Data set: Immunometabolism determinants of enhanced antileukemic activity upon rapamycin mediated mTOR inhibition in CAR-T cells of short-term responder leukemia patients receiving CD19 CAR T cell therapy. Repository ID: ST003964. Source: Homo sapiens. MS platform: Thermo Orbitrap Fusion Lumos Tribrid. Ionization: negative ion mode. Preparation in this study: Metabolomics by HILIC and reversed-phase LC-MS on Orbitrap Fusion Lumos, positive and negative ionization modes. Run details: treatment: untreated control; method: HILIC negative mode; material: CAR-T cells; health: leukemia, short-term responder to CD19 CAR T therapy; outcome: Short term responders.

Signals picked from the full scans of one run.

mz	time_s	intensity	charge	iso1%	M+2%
758.256	659	6.7e4	-	-	-
165.019	659	6.1e4	-	-	-
165.982	659	6.0e4	-	-	-
239.970	659	4.5e4	-	-	-
373.066	659	4.4e4	-	-	-
201.077	659	4.3e4	-	-	-
105.019	659	4.3e4	-	-	-
579.176	660	3.3e5	1	21	10
115.040	660	2.1e5	-	-	-
471.157	660	6.3e4	-	-	-
341.966	660	4.8e4	-	-	-
489.034	660	1.6e5	1	24	-
114.921	660	4.9e4	-	-	-
122.976	661	4.8e5	-	-	-
124.122	661	2.5e5	-	-	-
96.976	661	2.5e5	-	-	-
453.104	661	2.0e5	-	-	-
287.052	661	1.8e5	-	-	-
661.179	661	1.3e5	-	-	-
111.020	661	8.6e4	-	-	-
287.976	661	4.4e4	-	-	-
179.038	661	3.9e5	-	-	-
483.101	661	3.4e5	1	20	-
295.050	661	2.4e5	-	-	-
98.972	661	2.3e5	-	-	-
94.981	661	2.1e5	-	-	-
565.104	661	1.5e5	1	17	-
333.074	661	1.2e5	-	-	-
297.047	661	8.4e4	-	-	-
259.073	661	6.5e4	-	-	-
131.071	661	6.1e4	-	-	-
273.979	661	5.5e4	-	-	-
152.002	661	4.1e4	-	-	-
72.993	662	2.3e5	-	-	-
194.989	662	7.7e4	-	-	-
647.107	662	5.2e4	-	-	-
87.009	663	2.8e5	-	-	-
221.031	663	1.1e5	-	-	-
123.902	663	1.7e5	-	-	-
141.023	663	1.7e5	-	-	-
157.971	663	7.3e4	-	-	-
223.028	663	5.7e4	-	-	-
225.030	663	4.4e4	-	-	-
291.007	664	1.6e5	1	9	-
209.004	664	6.9e4	-	-	-
337.059	664	6.4e4	-	-	-
264.992	664	4.3e4	-	-	-
387.026	664	5.1e5	-	-	-
195.045	664	4.3e5	1	6	-
98.972	664	3.2e5	-	-	-
469.029	664	2.0e5	1	14	-
373.011	664	1.2e5	-	-	-
332.090	664	9.1e4	-	-	-
551.033	664	7.3e4	-	-	-
224.023	664	5.9e4	-	-	-
522.952	664	5.7e4	-	-	-
455.014	664	5.1e4	-	-	-
116.929	665	3.1e5	-	-	-
141.011	665	1.6e5	-	-	-
125.900	665	6.8e4	-	-	-
143.991	667	1.9e5	-	-	-
98.972	667	3.7e5	-	-	-
388.030	667	6.1e4	-	-	-
154.996	668	4.6e4	-	-	-
206.060	668	1.7e5	-	-	-
440.949	669	1.2e5	-	-	-
197.963	669	6.0e4	-	-	-
141.024	669	1.6e5	-	-	-
418.967	670	6.9e4	-	-	-
440.895	672	5.0e4	-	-	-
500.916	673	5.0e4	-	-	-
113.024	673	4.6e4	-	-	-
157.014	673	4.5e4	-	-	-
122.976	673	2.2e5	-	-	-
94.981	673	2.1e5	-	-	-
200.986	673	1.1e5	1	20	-
116.973	674	2.6e5	-	-	-
358.946	675	2.0e5	-	-	-
141.023	676	1.1e5	-	-	-
220.076	677	1.5e5	-	-	-
251.071	678	5.8e4	-	-	-
170.044	678	5.8e4	-	-	-
94.981	678	2.2e5	-	-	-
188.021	680	5.6e4	-	-	-
212.065	680	5.1e5	1	6	-
88.040	680	4.1e5	1	3	-
130.062	680	1.8e5	-	-	-
294.068	680	1.2e5	-	-	-
376.072	680	7.8e4	-	-	-
283.114	680	6.4e4	-	-	-
141.012	681	1.1e5	-	-	-
300.122	682	7.4e4	-	-	-
226.085	682	6.1e4	-	-	-
141.023	683	9.4e4	-	-	-
130.051	683	8.2e4	-	-	-
116.929	683	3.9e5	-	-	-
94.981	685	2.4e5	-	-	-
418.913	685	1.0e5	-	-	-
167.050	685	1.8e5	-	-	-
236.953	685	1.3e5	-	-	-
275.068	686	4.5e5	1	8	5
278.043	686	1.7e5	-	-	-
367.030	686	1.2e5	-	-	-
357.072	686	7.7e4	-	-	-
173.004	687	4.8e5	-	-	-
191.020	687	4.6e5	-	-	-
116.973	687	3.6e5	-	-	-
251.024	687	2.9e5	-	-	-
195.045	687	2.6e5	-	-	-
119.947	687	2.2e5	-	-	-
130.957	687	2.2e5	-	-	-
209.934	687	1.9e5	-	-	-
175.001	687	1.7e5	-	-	-
118.970	687	1.2e5	-	-	-
268.901	687	1.1e5	-	-	-
287.912	687	1.1e5	-	-	-
253.021	687	1.1e5	-	-	-
364.890	687	8.7e4	-	-	-
211.931	687	8.3e4	-	-	-
121.944	687	7.2e4	-	-	-
132.953	687	7.1e4	-	-	-
270.898	687	4.8e4	-	-	-
141.012	688	8.1e4	-	-	-
141.023	689	9.0e4	-	-	-
358.892	689	7.4e4	-	-	-
116.929	689	3.8e5	-	-	-
276.943	689	1.6e5	-	-	-
121.030	692	1.9e5	-	-	-
396.931	692	1.2e5	-	-	-
141.019	692	9.6e4	-	-	-
381.009	692	5.3e4	-	-	-
181.029	692	4.5e4	-	-	-
194.940	692	4.6e4	-	-	-
165.019	693	2.7e5	1	9	-
200.054	694	5.6e4	-	-	-
94.981	695	2.5e5	-	-	-
170.044	695	8.0e4	-	-	-
88.040	695	5.8e4	-	-	-
154.947	695	4.8e5	-	-	-
118.051	695	1.6e5	-	-	-
213.017	696	1.6e5	-	-	-
231.028	696	9.2e4	-	-	-
96.976	696	4.5e5	-	-	-
141.011	696	6.8e4	-	-	-
367.062	697	4.2e5	1	10	9
115.040	697	1.9e5	-	-	-
173.034	697	1.3e5	-	-	-
141.012	697	7.3e4	-	-	-
327.046	697	6.7e4	-	-	-
449.065	697	5.3e4	-	-	-
172.538	697	1.6e5	2	19	-
114.921	698	4.2e4	-	-	-
320.034	699	5.0e4	-	-	-
99.009	699	4.4e4	-	-	-
341.109	699	4.1e4	-	-	-
156.028	699	3.0e5	-	-	-
74.025	700	2.9e5	-	-	-
282.958	700	5.9e4	-	-	-
141.023	701	8.1e4	-	-	-
178.984	701	5.9e4	-	-	-
255.961	701	4.5e4	-	-	-
253.086	702	9.6e4	-	-	-
145.014	702	8.8e4	-	-	-
154.966	702	7.3e4	-	-	-
248.999	702	5.2e4	-	-	-
330.956	702	5.6e4	-	-	-
293.029	702	4.4e4	-	-	-
150.023	703	2.9e5	-	-	-
323.036	703	1.3e5	-	-	-
301.054	703	9.6e4	-	-	-
288.947	703	4.6e4	-	-	-
250.982	704	4.7e5	-	-	-
288.909	704	3.1e5	-	-	-
252.978	704	2.1e5	-	-	-
209.934	704	1.5e5	-	-	-
328.959	704	1.4e5	1	14	-
212.927	704	1.4e5	-	-	-
92.928	704	1.2e5	-	-	-
364.889	704	8.2e4	-	-	-
346.879	704	6.3e4	-	-	-
211.931	704	6.3e4	-	-	-
254.907	704	6.0e4	-	-	-
366.886	704	4.4e4	-	-	-
289.908	704	4.3e4	-	-	-
290.905	704	4.1e4	-	-	-
115.040	704	2.0e5	1	7	-
85.004	705	4.0e5	-	-	-
314.928	705	3.7e5	-	-	-
334.939	705	1.8e5	1	21	18
370.869	705	1.6e5	1	29	-
336.964	705	1.4e5	-	-	-
374.895	705	1.4e5	-	-	-
258.957	705	1.1e5	-	-	-
102.010	705	1.1e5	-	-	-
93.009	705	9.3e4	-	-	-
414.887	705	8.4e4	-	-	-
315.928	705	7.9e4	-	-	-
257.961	705	7.8e4	-	-	-
278.998	705	7.8e4	-	-	-
316.980	705	7.1e4	-	-	-
316.926	705	6.2e4	-	-	-
280.997	705	5.5e4	-	-	-
295.005	705	5.2e4	-	-	-
394.905	705	5.1e4	-	-	-
396.877	705	4.6e4	-	-	-
254.961	705	4.3e5	-	-	-
336.910	705	1.3e5	1	18	-
198.990	705	9.9e4	-	-	-
338.964	705	8.5e4	1	22	-
311.902	705	7.6e4	-	-	-
434.861	705	7.1e4	1	35	-
156.997	706	2.8e5	-	-	-
257.015	707	5.1e4	-	-	-
156.001	707	5.6e4	-	-	-
94.981	708	2.6e5	-	-	-
163.025	709	7.3e4	-	-	-
76.970	709	6.6e4	-	-	-
138.985	709	4.2e4	-	-	-
197.994	709	7.3e4	-	-	-
135.030	709	6.0e4	-	-	-
141.011	709	4.9e4	-	-	-
398.120	710	5.1e5	1	11	3
302.101	710	1.1e5	-	-	-
480.123	710	1.1e5	1	21	-
292.072	710	6.1e4	-	-	-
218.067	710	1.4e5	-	-	-
354.073	710	1.1e5	-	-	-
573.220	710	8.7e4	-	-	-
361.074	710	6.1e4	-	-	-
114.028	710	5.6e4	-	-	-
402.165	711	3.1e5	1	15	-
128.035	711	2.6e5	-	-	-
230.039	711	9.2e4	-	-	-
484.168	711	5.5e4	-	-	-
146.059	711	6.1e4	-	-	-
397.004	712	9.9e4	1	18	-
98.972	713	4.4e5	-	-	-
161.009	713	1.6e5	-	-	-
265.021	713	8.3e4	-	-	-
145.067	713	7.0e4	-	-	-
74.036	713	4.6e4	-	-	-
167.044	713	4.6e4	-	-	-
303.051	713	4.5e4	-	-	-
395.116	713	4.3e4	-	-	-
378.994	713	4.1e4	-	-	-
309.068	713	1.4e5	1	13	-
203.021	713	6.3e4	-	-	-
145.070	713	5.0e4	-	-	-
162.015	714	1.4e5	-	-	-
391.071	714	5.3e4	-	-	-
278.000	714	2.7e5	-	-	-
272.086	714	1.7e5	-	-	-
355.978	714	6.3e4	-	-	-
325.125	715	2.4e5	1	14	-
141.023	716	6.3e4	-	-	-
269.088	716	4.6e4	-	-	-
161.046	716	5.1e5	1	7	-
284.099	716	4.3e5	1	10	-
174.041	716	2.7e5	-	-	-
72.993	716	2.6e5	-	-	-
101.024	716	2.3e5	-	-	-
242.052	716	2.3e5	-	-	-
74.025	716	1.9e5	-	-	-
186.038	716	1.9e5	-	-	-
225.062	716	1.5e5	-	-	-
99.009	716	1.3e5	-	-	-
276.943	716	1.2e5	-	-	-
222.062	716	1.2e5	-	-	-
359.120	716	1.1e5	-	-	-
336.964	716	1.0e5	1	28	-
125.024	716	9.6e4	-	-	-
336.910	716	9.3e4	1	20	-
282.958	716	6.2e4	-	-	-
113.024	716	6.2e4	-	-	-
418.913	716	5.1e4	-	-	-
159.030	716	4.9e4	-	-	-
87.009	717	4.6e5	1	3	-
221.012	717	9.0e4	-	-	-
152.986	717	8.6e4	-	-	-
358.946	717	8.3e4	1	24	29
277.033	717	5.7e4	-	-	-
209.060	717	7.4e4	-	-	-
253.086	718	3.1e5	1	8	-
335.090	718	4.2e4	-	-	-
396.931	718	8.1e4	-	-	-
311.110	718	7.8e4	-	-	-
188.056	719	7.3e4	-	-	-
299.097	720	4.4e4	-	-	-
213.049	720	4.1e5	-	-	-
295.052	720	7.2e4	-	-	-
258.071	720	7.0e4	-	-	-
95.025	720	6.9e4	-	-	-
113.036	721	3.3e5	1	5	-
114.020	721	1.8e5	-	-	-
285.082	721	1.5e5	-	-	-
115.040	722	2.0e5	-	-	-
368.084	722	1.5e5	-	-	-
451.087	722	9.1e4	-	-	-
286.951	722	5.2e4	-	-	-
305.012	723	2.2e5	1	11	14
388.014	723	1.8e5	1	15	11
378.055	723	1.1e5	-	-	-
182.022	723	1.1e5	-	-	-
200.033	723	1.1e5	-	-	-
334.008	723	8.8e4	-	-	-
465.991	723	7.6e4	-	-	-
248.973	723	6.2e4	-	-	-
140.012	723	6.0e4	-	-	-
382.989	723	6.0e4	-	-	-
330.956	724	4.4e4	-	-	-
237.950	724	8.6e4	-	-	-
251.005	724	5.7e4	-	-	-
272.883	724	4.4e4	-	-	-
146.966	725	1.0e5	-	-	-
195.051	725	8.6e4	-	-	-
174.088	725	5.2e4	-	-	-
156.944	725	5.0e4	-	-	-
115.040	725	2.1e5	-	-	-
131.083	725	5.0e4	-	-	-
147.030	726	4.4e5	1	6	-
294.942	726	5.1e4	-	-	-
313.931	727	1.4e5	-	-	-
484.155	727	6.8e4	-	-	-
288.909	727	4.0e5	-	-	-
212.927	727	1.5e5	-	-	-
364.889	727	1.2e5	-	-	-
287.912	727	1.2e5	-	-	-
268.901	727	1.1e5	-	-	-
116.973	727	1.0e5	-	-	-
328.959	727	9.3e4	-	-	-
213.017	727	8.9e4	-	-	-
211.931	727	8.8e4	-	-	-
346.879	727	7.2e4	-	-	-
189.005	727	6.1e4	-	-	-
270.898	727	5.7e4	-	-	-
289.908	727	5.3e4	-	-	-
290.905	727	5.1e4	-	-	-
366.886	727	5.1e4	-	-	-
231.028	727	5.0e4	-	-	-
175.001	727	4.5e4	-	-	-
115.004	728	4.3e5	1	5	-
176.949	728	9.9e4	-	-	-
197.007	728	6.6e4	-	-	-
71.014	728	4.6e4	-	-	-
288.969	728	1.2e5	-	-	-
374.895	729	1.2e5	-	-	-
315.927	729	7.5e4	-	-	-
158.993	729	6.1e4	-	-	-
414.887	729	5.9e4	-	-	-
232.979	729	5.0e5	-	-	-
310.902	729	4.7e5	-	-	-
174.954	729	4.7e5	-	-	-
234.921	729	4.0e5	-	-	-
233.924	729	3.4e5	-	-	-
292.946	729	2.9e5	-	-	-
370.869	729	1.8e5	1	30	21
299.006	729	1.2e5	-	-	-
293.891	729	1.2e5	-	-	-
294.888	729	9.0e4	-	-	-
311.902	729	8.5e4	-	-	-
312.899	729	7.8e4	-	-	-
233.979	729	6.4e4	-	-	-
316.926	729	6.0e4	-	-	-
217.960	729	4.9e4	-	-	-
246.958	729	4.6e4	-	-	-
235.920	729	4.5e4	-	-	-
236.917	729	4.5e4	-	-	-
210.969	730	4.7e4	-	-	-
239.945	730	4.3e4	-	-	-
212.965	730	4.1e4	-	-	-
293.946	730	4.6e4	-	-	-
250.994	730	4.2e4	-	-	-
203.031	731	4.2e4	-	-	-
127.040	731	4.1e4	-	-	-
209.934	731	1.8e5	-	-	-
168.991	731	7.7e4	-	-	-
263.950	731	5.0e4	-	-	-
194.906	733	1.4e5	-	-	-
510.062	733	1.0e5	1	18	-
466.015	733	8.8e4	-	-	-
532.044	733	6.1e4	-	-	-
141.010	733	5.1e4	-	-	-
174.962	733	4.8e4	-	-	-
306.961	733	4.7e4	-	-	-
293.176	734	2.9e5	1	21	-
131.035	734	2.5e5	-	-	-
235.954	734	2.5e5	-	-	-
368.038	734	1.3e5	-	-	-
450.041	734	1.2e5	1	15	-
263.940	734	7.9e4	-	-	-
356.041	734	5.4e4	-	-	-
202.026	734	4.2e4	-	-	-
236.971	734	2.3e5	1	7	-
129.056	734	1.6e5	-	-	-
253.009	734	1.5e5	-	-	-
165.041	734	1.0e5	-	-	-
155.947	734	6.3e4	-	-	-
94.981	735	2.9e5	-	-	-
166.984	735	1.0e5	-	-	-
159.066	735	6.4e4	-	-	-
